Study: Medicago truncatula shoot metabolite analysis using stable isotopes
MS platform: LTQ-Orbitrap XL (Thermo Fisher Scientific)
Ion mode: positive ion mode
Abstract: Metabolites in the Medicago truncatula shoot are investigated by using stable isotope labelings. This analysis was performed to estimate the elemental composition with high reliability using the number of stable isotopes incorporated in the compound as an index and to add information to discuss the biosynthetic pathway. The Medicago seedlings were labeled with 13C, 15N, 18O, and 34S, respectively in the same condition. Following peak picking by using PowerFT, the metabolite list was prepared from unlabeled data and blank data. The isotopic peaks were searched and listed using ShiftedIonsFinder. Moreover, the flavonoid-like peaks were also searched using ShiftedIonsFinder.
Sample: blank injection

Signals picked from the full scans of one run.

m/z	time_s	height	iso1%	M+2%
334.223	2263	1.2e4	-	-
422.239	2265	1.8e4	-	-
427.231	2265	1.5e4	-	-
343.173	2265	1.3e4	-	-
748.513	2265	1.3e4	-	-
421.263	2265	1.2e4	-	-
758.604	2265	1.1e4	-	-
302.153	2268	1.6e4	-	-
115.076	2268	1.6e4	-	-
545.258	2268	1.6e4	-	-
309.207	2268	1.5e4	-	-
842.523	2268	1.3e4	-	-
427.292	2270	1.3e4	-	-
349.199	2270	1.2e4	-	-
241.180	2272	1.2e4	-	-
520.313	2274	1.7e4	-	-
153.091	2274	1.7e4	-	-
188.615	2274	1.3e4	-	-
675.488	2274	1.2e4	-	-
109.101	2274	1.0e4	-	-
584.329	2276	1.9e4	-	-
404.229	2276	1.7e4	-	-
278.191	2276	1.5e4	-	-
745.559	2276	1.4e4	-	-
431.189	2276	1.3e4	-	-
151.035	2276	1.3e4	-	-
531.242	2276	1.2e4	-	-
801.388	2276	1.2e4	-	-
467.278	2276	1.1e4	-	-
761.578	2278	2.8e4	-	-
564.339	2278	1.6e4	-	-
337.220	2283	1.6e4	-	-
211.133	2283	1.5e4	-	-
272.151	2283	1.4e4	-	-
849.514	2283	1.3e4	-	-
823.554	2283	1.1e4	-	-
309.131	2283	1.1e4	-	-
387.200	2285	3.8e4	-	-
534.328	2285	2.0e4	-	-
758.541	2285	1.9e4	-	-
285.170	2285	1.7e4	-	-
253.217	2285	1.6e4	-	-
819.596	2285	1.4e4	-	-
325.162	2285	1.4e4	-	-
193.974	2285	1.3e4	-	-
292.206	2285	1.2e4	-	-
331.321	2285	1.2e4	-	-
606.386	2285	1.1e4	-	-
589.351	2287	1.9e4	-	-
786.587	2287	1.6e4	-	-
352.197	2287	1.4e4	-	-
381.236	2287	1.3e4	-	-
540.302	2287	1.2e4	-	-
227.128	2287	1.2e4	-	-
672.470	2287	1.0e4	-	-
450.271	2289	3.7e4	-	-
538.323	2289	2.0e4	-	-
585.289	2289	1.6e4	-	-
437.215	2289	1.4e4	-	-
353.230	2289	1.4e4	-	-
171.102	2289	1.2e4	-	-
418.281	2289	1.2e4	-	-
717.436	2289	1.2e4	-	-
311.186	2291	3.9e4	-	-
364.197	2291	1.5e4	-	-
215.127	2291	1.1e4	-	-
311.222	2293	3.4e4	-	-
424.255	2293	1.5e4	-	-
603.367	2293	1.4e4	-	-
398.243	2296	1.6e4	-	-
587.305	2296	1.5e4	-	-
608.394	2296	1.4e4	-	-
267.269	2296	1.3e4	-	-
109.101	2296	1.2e4	-	-
283.191	2298	3.4e4	-	-
758.546	2298	2.5e4	-	-
532.313	2298	1.6e4	-	-
457.241	2298	1.5e4	-	-
758.598	2298	1.5e4	-	-
427.195	2298	1.3e4	-	-
569.382	2298	1.3e4	-	-
801.398	2298	1.3e4	-	-
466.294	2298	1.3e4	-	-
427.231	2298	1.2e4	-	-
448.255	2300	3.2e4	-	-
411.770	2300	2.5e4	-	-
274.160	2300	1.4e4	-	-
427.292	2300	1.3e4	-	-
367.209	2302	1.7e4	-	-
111.081	2302	1.5e4	-	-
763.510	2302	1.3e4	-	-
1121.999	2302	1.0e4	-	-
123.081	2304	3.9e4	-	-
552.339	2304	2.6e4	-	-
299.259	2304	1.2e4	-	-
158.154	2304	1.2e4	-	-
347.263	2304	1.1e4	-	-
627.300	2304	1.1e4	-	-
188.646	2304	1.0e4	-	-
406.244	2306	2.8e4	-	-
